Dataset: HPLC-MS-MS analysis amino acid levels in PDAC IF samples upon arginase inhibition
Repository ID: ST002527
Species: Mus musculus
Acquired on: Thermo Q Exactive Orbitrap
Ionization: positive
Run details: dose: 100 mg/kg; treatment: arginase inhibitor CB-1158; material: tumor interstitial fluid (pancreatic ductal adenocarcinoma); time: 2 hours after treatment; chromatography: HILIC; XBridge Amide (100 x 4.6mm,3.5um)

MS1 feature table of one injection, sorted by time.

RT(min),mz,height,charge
5.80,111.0664,3.6e4,-
5.80,157.1698,2.9e4,-
5.82,444.3678,4.3e5,1
5.82,462.2973,2.8e5,1
5.82,366.2628,1.4e5,1
5.82,212.1179,9.3e4,-
5.82,468.3683,8.8e4,-
5.82,466.3505,7.9e4,-
5.82,348.2737,4.8e4,-
5.82,304.2301,4.3e4,-
5.82,110.0600,3.0e4,-
5.82,436.2533,2.7e4,-
5.84,476.2539,1.8e5,-
5.84,482.3069,1.3e5,2
5.84,460.2781,9.3e4,-
5.84,423.2136,6.6e4,-
5.84,228.2318,6.2e4,-
5.84,280.0963,4.8e4,-
5.84,359.3148,4.8e4,-
5.84,382.2346,2.9e4,-
5.84,433.3303,2.7e4,-
5.87,302.2143,5.3e5,1
5.87,250.0932,3.9e5,1
5.87,302.3047,1.6e5,1
5.87,279.6466,1.6e5,-
5.87,288.1600,1.1e5,2
5.87,84.0573,1.0e5,-
5.87,124.3341,5.5e4,-
5.87,389.2721,5.1e4,-
5.87,104.1069,5.1e4,-
5.87,317.2105,4.8e4,-
5.87,470.7571,4.8e4,-
5.87,144.1745,4.5e4,-
5.87,377.3447,3.0e4,-
5.89,342.2633,6.9e5,1
5.89,442.3524,5.3e5,1
5.89,124.0833,2.2e5,-
5.89,495.9310,8.8e4,-
5.89,492.7711,7.9e4,-
5.89,460.2939,7.3e4,2
5.89,436.2811,6.1e4,-
5.89,405.2091,4.1e4,-
5.89,394.2885,4.0e4,-
5.89,166.0973,3.9e4,-
5.89,129.0656,3.9e4,-
5.89,80.0368,3.5e4,-
5.89,438.7807,3.2e4,-
5.89,139.0864,2.9e4,-
5.92,339.2407,7.1e4,-
5.92,394.2257,3.6e4,-
5.94,300.2892,3.9e5,-
5.94,438.3196,2.5e5,1
5.94,240.2319,6.4e4,-
5.94,330.2631,4.8e4,-
5.94,456.3154,4.6e4,-
5.94,258.2791,3.0e4,-
5.94,83.0689,2.8e4,-
5.96,468.3439,4.6e5,1
5.96,388.2685,2.2e5,-
5.96,434.1803,2.0e5,1
5.96,335.2210,1.3e5,-
5.96,490.2902,9.7e4,-
5.96,372.2737,8.4e4,-
5.96,410.2662,8.0e4,-
5.96,337.2367,6.9e4,-
5.96,436.3047,5.4e4,-
5.96,161.9925,5.4e4,-
5.96,477.2451,4.9e4,-
5.96,417.1538,4.5e4,-
5.96,319.1149,4.2e4,-
5.96,127.1228,3.0e4,-
5.96,368.2641,2.8e4,-
5.96,433.2192,2.7e4,-
5.99,440.3130,6.0e5,1
5.99,340.2477,4.8e5,1
5.99,414.3208,4.2e5,1
5.99,328.2476,4.1e5,1
5.99,412.3049,3.8e5,-
5.99,382.2581,2.0e5,-
5.99,476.2759,1.7e5,1
5.99,492.2485,1.4e5,-
5.99,429.2953,1.3e5,-
5.99,445.2666,1.2e5,-
5.99,452.2764,1.1e5,-
5.99,182.1901,1.0e5,-
5.99,400.3411,1.0e5,-
5.99,304.2993,9.7e4,-
5.99,455.1092,8.2e4,-
5.99,274.2374,7.9e4,-
5.99,288.1777,7.8e4,-
5.99,127.0864,7.8e4,-
5.99,290.2327,6.1e4,-
5.99,459.3510,5.7e4,-
5.99,298.1850,4.9e4,-
5.99,497.2347,4.6e4,-
5.99,358.3674,4.6e4,-
5.99,374.3620,3.8e4,-
5.99,223.2730,3.6e4,-
5.99,465.2608,3.2e4,-
5.99,281.0893,3.1e4,-
5.99,331.1679,3.0e4,-
5.99,118.8299,2.9e4,-
5.99,170.1173,2.8e4,-
6.01,388.3050,4.9e5,-
6.01,338.2318,2.9e5,1
6.01,266.1959,2.2e5,-
6.01,282.1908,1.6e5,-
6.01,415.2105,1.4e5,-
6.01,276.1989,1.4e5,-
6.01,425.1694,1.2e5,-
6.01,409.1973,9.0e4,-
6.01,183.1126,8.8e4,-
6.01,410.2891,8.1e4,-
6.01,453.2089,6.3e4,-
6.01,230.1149,6.3e4,-
6.01,260.2218,5.5e4,-
6.01,253.1409,5.1e4,-
6.01,370.2687,4.4e4,-
6.01,244.2267,4.0e4,-
6.01,337.1251,3.4e4,-
6.01,432.2791,3.3e4,-
6.01,152.0704,3.1e4,-
6.01,250.9562,3.1e4,-
6.01,125.0901,3.0e4,-
6.04,386.2893,4.7e5,1
6.04,285.2281,3.4e5,-
6.04,289.2230,3.2e5,-
6.04,259.1763,3.0e5,1
6.04,303.1199,2.3e5,-
6.04,214.1410,2.3e5,-
6.04,321.1304,1.0e5,-
6.04,409.1825,7.1e4,-
6.04,365.1564,6.9e4,-
6.04,181.0195,5.6e4,-
6.04,231.1699,5.0e4,-
6.04,498.2852,4.4e4,-
6.04,217.1043,3.8e4,-
6.04,269.1259,3.7e4,-
6.06,274.1832,6.4e5,1
6.06,384.2736,3.7e5,1
6.06,480.2774,1.2e5,1
6.06,168.1129,1.0e5,-
6.06,154.0860,7.9e4,-
6.06,190.9442,6.1e4,-
6.06,478.3993,5.9e4,-
6.06,127.0500,4.9e4,-
6.06,261.2170,4.5e4,-
6.06,302.2431,3.9e4,-
6.08,246.2061,7.6e5,1
6.08,117.1133,5.0e5,-
6.08,153.0899,4.4e5,-
6.08,172.9722,4.0e5,-
6.08,188.9460,3.9e5,-
6.08,262.2010,3.5e5,1
6.08,312.2163,3.3e5,-
6.08,155.0869,1.2e5,-
6.08,174.1851,1.2e5,-
6.08,156.9983,1.1e5,-
6.08,232.9932,1.1e5,-
6.08,217.0193,9.5e4,-
6.08,302.2322,8.8e4,-
6.08,113.0344,8.0e4,-
6.08,286.2485,7.3e4,-
6.08,165.1133,7.0e4,-
6.08,301.1868,6.9e4,-
6.08,275.0675,5.3e4,-
6.08,276.2165,4.7e4,-
6.08,177.0656,4.7e4,-
6.08,323.0393,4.3e4,-
6.08,230.2111,4.3e4,-
6.08,232.1904,3.2e4,-
6.08,124.8972,2.8e4,-
6.08,351.1575,2.7e4,-
6.08,116.8907,2.6e4,-
6.11,158.8430,4.2e5,-
6.11,156.8450,3.6e5,-
6.11,358.2579,3.0e5,1
6.11,360.2736,2.1e5,-
6.11,140.8711,1.5e5,-
6.11,154.0496,8.9e4,-
6.11,181.0364,5.4e4,-
6.11,161.0918,5.3e4,-
6.11,160.8411,4.6e4,-
6.11,175.0476,3.9e4,-
6.13,473.2636,7.0e5,1
6.13,387.2133,4.6e5,-
6.13,445.2320,1.9e5,1
6.13,155.1540,1.8e5,-
6.13,142.8691,1.8e5,-
6.13,434.3119,1.5e5,-
6.13,432.2370,1.5e5,-
6.13,262.9817,1.3e5,-
6.13,239.0787,1.1e5,-
6.13,243.9577,6.3e4,-
6.13,160.0966,3.8e4,-
6.16,182.0315,6.8e5,-
6.16,331.1509,6.1e5,1
6.16,453.1665,1.8e5,1
6.16,369.1069,1.7e5,-
6.16,336.2159,1.1e5,-
